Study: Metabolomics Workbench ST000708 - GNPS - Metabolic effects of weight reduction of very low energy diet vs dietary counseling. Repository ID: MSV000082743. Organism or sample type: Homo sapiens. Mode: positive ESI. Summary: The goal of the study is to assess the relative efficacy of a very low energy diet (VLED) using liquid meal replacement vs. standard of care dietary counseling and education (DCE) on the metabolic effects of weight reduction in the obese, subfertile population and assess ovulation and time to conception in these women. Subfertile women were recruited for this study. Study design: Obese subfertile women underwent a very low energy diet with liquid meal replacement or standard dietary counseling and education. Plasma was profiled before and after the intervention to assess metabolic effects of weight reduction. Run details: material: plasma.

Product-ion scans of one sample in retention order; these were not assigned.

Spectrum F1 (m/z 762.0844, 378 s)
20-100% | 184.0723 185.0765 186.0769
5-20% | 187.0807
0-5% | 759.1529 758.5715 124.9975 760.1404

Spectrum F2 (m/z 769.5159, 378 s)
20-100% | 580.5343 758.5690
5-20% | 579.5342 752.5434 184.0730
0-5% | 721.4761 597.4840

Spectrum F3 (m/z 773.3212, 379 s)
20-100% | 184.0722 385.2792 185.0744
5-20% | 575.5025 198.0928 389.2617 758.5554 195.0009 388.2488 125.0017

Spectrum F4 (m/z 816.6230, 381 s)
20-100% | 758.5653 816.6119
5-20% | 184.0722

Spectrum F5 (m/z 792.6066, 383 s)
20-100% | 651.5226 184.0725
5-20% | 650.5211 649.5129
0-5% | 185.0758 790.0576

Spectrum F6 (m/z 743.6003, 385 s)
20-100% | 743.5953 602.5209 184.0727
0-5% | 601.5153 600.5117

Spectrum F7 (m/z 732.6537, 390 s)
20-100% | 184.0728 185.0757
5-20% | 714.5953
0-5% | 124.9994 730.2701

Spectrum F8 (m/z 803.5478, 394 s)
20-100% | 803.5569
5-20% | 528.3407 478.3297
0-5% | 675.4467 184.0715 785.5901 800.9789 413.2694 601.5129 675.4623 502.3471 650.4357 601.5300 86.0998 745.5394 503.3042 502.3217 125.0035

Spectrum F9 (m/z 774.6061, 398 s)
20-100% | 184.0730 385.2728 390.2757 185.0761 633.5217
5-20% | 186.0769 772.1104 508.2788
0-5% | 756.5327

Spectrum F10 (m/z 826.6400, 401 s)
20-100% | 826.6459 184.0747 768.5790
5-20% | 766.5891 768.6100 808.6477 602.5337
0-5% | 808.6878 185.0821 628.6016 768.5415 768.6543 125.0001 814.9714

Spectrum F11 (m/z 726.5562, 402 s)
20-100% | 585.5199 362.2788 363.2801 365.2658 364.2600 361.2738
5-20% | 390.2834 366.2669 337.2852 708.5134 485.2858
0-5% | 361.2980 366.2894 440.3093 337.2588 267.2921 171.1126 270.2259

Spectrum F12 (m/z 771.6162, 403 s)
20-100% | 760.5815 184.0721
5-20% | 761.5936 599.5008 723.4985 185.0773 504.3448
0-5% | 630.5397 577.5111 186.0764 761.5581 723.4698 758.1567 753.6238

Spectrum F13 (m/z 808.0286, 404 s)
20-100% | 184.0727
5-20% | 782.5714 760.5920 749.4949 782.5411
0-5% | 783.5611 624.5026 805.9821 773.5087 125.0012 806.0164 185.0645

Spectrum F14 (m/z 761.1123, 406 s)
20-100% | 184.0729
5-20% | 185.0754 759.1552 124.9998
0-5% | 86.0978 758.1523

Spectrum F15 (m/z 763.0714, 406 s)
20-100% | 184.0730 185.0758
5-20% | 186.0770
0-5% | 124.9994 760.1501 761.1532

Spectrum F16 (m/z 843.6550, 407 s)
20-100% | 760.5799
5-20% | 184.0730 843.6547

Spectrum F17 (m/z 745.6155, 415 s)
20-100% | 604.5361 745.6104 184.0732
5-20% | 603.5334

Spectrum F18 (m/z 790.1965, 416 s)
20-100% | 184.0729 185.0757 186.0776 649.5126
5-20% | 787.6036 747.4841 187.0803

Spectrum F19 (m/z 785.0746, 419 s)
20-100% | 184.0725
5-20% | 185.0760 782.5541 603.5428
0-5% | 760.6029 761.5917 783.0906 783.5477 506.3590 783.5169 739.4774 783.0671 604.5368 124.9953 760.5634

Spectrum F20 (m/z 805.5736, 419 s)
20-100% | 805.5675
5-20% | 502.3269 506.3549 663.4314
0-5% | 603.5305 184.0716 622.4940 803.4967 506.3280 665.4548 803.0122 765.4852 746.5495 603.5049 689.5019 504.3258 502.2543 663.9318

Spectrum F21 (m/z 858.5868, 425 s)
20-100% | 858.5958
5-20% | 799.5244 675.5307
0-5% | 653.5351 775.5949 675.6110

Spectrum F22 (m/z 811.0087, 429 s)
20-100% | 184.0721
0-5% | 808.5754 185.0750 786.6075 808.0153 125.0005 627.5242

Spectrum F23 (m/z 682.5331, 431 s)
20-100% | 682.5409 337.2758 647.4919 665.5209
5-20% | 573.4741 647.5406 361.2729 311.2427
0-5% | 293.2228 647.5219 133.0958 203.1712 131.0888 201.1614 95.0877 311.2258 285.2175 385.2617

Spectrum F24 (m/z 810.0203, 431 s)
20-100% | 184.0741 807.6328 626.5276
5-20% | 748.5618 751.5143 750.5582 750.5134 651.5245 524.3715 806.5731
0-5% | 785.6381 807.5928 784.5446 784.5762 624.5518 605.5245 146.9804 86.0938

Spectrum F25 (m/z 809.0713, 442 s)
20-100% | 749.5542 625.5684 184.0732 784.6060 750.5532 750.5123
5-20% | 748.5460 626.5233 796.6370 784.5685 505.3470 655.5758 626.5845 506.3530 624.5807 146.9812 750.6297 751.5195

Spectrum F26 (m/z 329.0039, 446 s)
20-100% | 98.9856 329.0047 252.9987 174.9921 176.9867 251.0002
5-20% | 80.9763

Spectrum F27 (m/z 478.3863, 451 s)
20-100% | 88.1137 478.3853

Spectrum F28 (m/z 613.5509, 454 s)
20-100% | 578.5089 613.5513
5-20% | 340.2838 314.2740 313.2648 339.2783 341.2943 342.3073 596.5266 312.2589 315.2791 577.5128 311.2571 357.0612 596.5022
0-5% | 338.2757 576.4850 576.5140

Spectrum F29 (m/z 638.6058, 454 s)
20-100% | 638.5989
5-20% | 603.5242 311.2943 283.2657 339.2791 341.2952
0-5% | 340.2910 338.2759 621.5275 264.2404 337.2705 615.4969 283.2908 621.5598

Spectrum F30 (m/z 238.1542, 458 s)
20-100% | 238.1572 84.0818 196.1438 196.1090
5-20% | 137.0970 197.1286 221.1471 161.0681 95.0208 137.0370 154.0993 137.0675 193.1538 57.0720 221.1040 221.1371 117.0955 112.0528

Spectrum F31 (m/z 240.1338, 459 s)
20-100% | 240.1324 127.0870 85.0409
5-20% | 198.0891 149.0262
0-5% | 156.0814 177.0522 198.1274 157.0581 156.0391 141.1182 84.0868 138.0683

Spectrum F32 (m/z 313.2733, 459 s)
20-100% | 313.2717 149.0224 91.0551 205.0872
5-20% | 57.0752
0-5% | 239.0728 149.0469 121.0253 81.0713 295.2955 123.1187 239.2355

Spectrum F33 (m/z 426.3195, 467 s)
20-100% | 426.3170
5-20% | 162.9461 264.2680 417.3112 222.0195 409.2959
0-5% | 409.2691 101.0642 346.2163 409.3961 396.7803 184.0679 104.1094 118.9226 409.2377 222.0362 417.3424 404.3215

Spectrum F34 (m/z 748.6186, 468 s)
20-100% | 748.6115 607.5623
5-20% | 184.0724

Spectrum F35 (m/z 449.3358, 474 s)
20-100% | 449.3362 59.0631 419.3362

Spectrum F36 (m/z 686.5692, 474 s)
20-100% | 686.5614 339.2915 651.5258 669.5334
5-20% | 295.2387 313.2629 341.3023 295.2637 669.5724
0-5% | 668.6659 587.5172 387.2826 225.1668 403.0004 393.3040 313.2471 285.2455

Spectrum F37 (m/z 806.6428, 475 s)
20-100% | 806.6352
5-20% | 184.0724
0-5% | 747.4877 623.4899 446.3395 665.5824 361.2744 623.5164 804.0018 387.2766 777.0844 420.3249

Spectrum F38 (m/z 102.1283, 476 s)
20-100% | 60.0473 102.1283
5-20% | 60.0840
0-5% | 58.0680 74.0986

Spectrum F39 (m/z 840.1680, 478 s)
20-100% | 840.1614 184.0715
5-20% | 656.6255 810.6318 822.6997 780.5807
0-5% | 781.5708 780.6149 644.6251 781.5952 781.5406 656.5970 781.6246 780.6389 780.5482 185.0759 793.6113 612.6168

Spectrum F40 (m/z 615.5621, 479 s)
20-100% | 580.5286
5-20% | 314.2766 341.2957 578.5146 315.2788 316.2916 340.2907 339.2868 342.2972 313.2704 598.5444
0-5% | 579.5291 342.3153

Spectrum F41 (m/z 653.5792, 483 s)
20-100% | 618.5657 576.5111 635.6412 355.2804 59.0671 617.6042 380.2788
5-20% | 548.4789 338.2762 636.5482 643.5443 380.2999 356.2907 185.1530 635.6031

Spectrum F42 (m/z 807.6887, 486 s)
20-100% | 807.6826
5-20% | 748.6157 624.6232
0-5% | 184.0715 624.5719 748.4870 643.5363 594.6094 624.5098 618.6205 600.6046 805.1047 801.6863 185.0748

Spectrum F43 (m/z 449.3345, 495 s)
20-100% | 59.0629
5-20% | 419.3180 419.3514 410.3399
0-5% | 350.3365 348.1454 308.1702 414.3381 167.0852 88.1103 198.9153 432.3348

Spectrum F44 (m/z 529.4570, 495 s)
20-100% | 529.4595 259.1674
5-20% | 221.1140 165.0534 147.0427 473.3965 203.1052
0-5% | 277.1783 235.1646 469.3017 487.4628 219.1713 527.7635 203.1266 259.2000 119.0471 527.7902 511.3740

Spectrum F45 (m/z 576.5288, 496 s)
20-100% | 576.5265
5-20% | 559.3840
0-5% | 559.3568 447.2483 277.2260 147.0769 133.0862 359.1924 559.4756 102.1304 363.1718 236.2389 221.1315 135.1124 233.1889 81.0764 447.2643

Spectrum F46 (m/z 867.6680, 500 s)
20-100% | 838.6809 837.6553 837.6949 184.0697 684.6025 808.6942
5-20% | 853.6554 809.5907 613.5091 864.9514 808.5999 808.6320 850.7083 837.7534 796.6221 778.6035 169.1033 613.4672

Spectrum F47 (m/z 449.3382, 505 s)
20-100% | 449.3382 59.0639
5-20% | 410.3275 419.3194 419.3412
0-5% | 419.3759

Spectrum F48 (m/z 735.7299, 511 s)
20-100% | 735.7297
5-20% | 88.1129 184.0722 630.6009 618.6151 282.2840 648.6266
0-5% | 630.6191 264.2725

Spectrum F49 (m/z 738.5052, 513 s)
20-100% | 738.5032
5-20% | 369.3474 165.0907 310.1423
0-5% | 694.6077 229.1907 579.5412 141.1275 243.2032 703.5782 369.3727 433.2910 580.5185 439.3253

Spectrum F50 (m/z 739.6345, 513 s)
20-100% | 739.6282
5-20% | 282.2778 370.3623 369.3543 722.4662 165.0900 59.0634 282.2966
0-5% | 722.5383 369.3776 310.1381 310.1530 606.5331

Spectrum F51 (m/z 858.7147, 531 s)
20-100% | 858.7120 841.6862
5-20% | 603.5292 587.4717 547.4680 559.4301 823.6666 613.4707
0-5% | 823.7047 277.2128 575.4904 563.4602 763.4985 561.4491 184.0739 521.4589 601.5204 585.4333

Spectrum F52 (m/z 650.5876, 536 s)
20-100% | 632.6321 264.2682
5-20% | 614.6202 282.2780
0-5% | 252.2675 602.6218

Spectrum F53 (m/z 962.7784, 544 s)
20-100% | 927.7426 601.5184
5-20% | 599.4987 625.5150 645.5007
0-5% | 309.2242 671.4924 647.5052 623.5182 909.7368 285.2163

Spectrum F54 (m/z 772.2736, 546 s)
20-100% | 772.2744 221.0819
5-20% | 369.1211 295.1072 754.7145 281.0501 184.0752 755.2648
0-5% | 207.0281 355.0723 443.1427 755.2413 517.1633 147.0660 236.2371 313.2767 687.6219 474.4549

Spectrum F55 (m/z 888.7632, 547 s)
20-100% | 853.7241 888.7552
5-20% | 597.4845 577.5168 575.4960 571.4714
0-5% | 871.7272 835.7205 573.4878 599.4924 259.2047 549.4823

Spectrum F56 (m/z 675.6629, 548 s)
20-100% | 640.6269
5-20% | 360.3514 675.6624

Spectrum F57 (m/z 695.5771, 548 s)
20-100% | 695.5707 369.3489 580.5363
0-5% | 327.2306 161.1331 135.1171 175.1466 259.2390 370.3537 309.2400 147.1134 579.5364 581.4958 367.3282 407.2623 215.1765 243.2196

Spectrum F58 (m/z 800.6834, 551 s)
20-100% | 800.6763 740.6328 184.0711
5-20% | 783.6228 715.5931 759.5589 88.1127 740.5488 680.6379
0-5% | 339.2854 740.5903

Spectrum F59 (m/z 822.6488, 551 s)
20-100% | 822.6591 599.4996
5-20% | 762.6164 525.4026 527.4119
0-5% | 787.6599 525.3761 679.6090 805.6216 161.1298 523.3815 745.6237 787.6965 680.6257 184.0758 477.3895 603.5509 549.4800

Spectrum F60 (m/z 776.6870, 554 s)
20-100% | 776.6832 640.6241
5-20% | 88.1132 577.5176
0-5% | 503.3656 549.4803 675.6683 716.5665 523.4755 549.5036 759.6054 184.0696 505.3961 575.5048 553.5052 102.0914 477.3434 551.5013
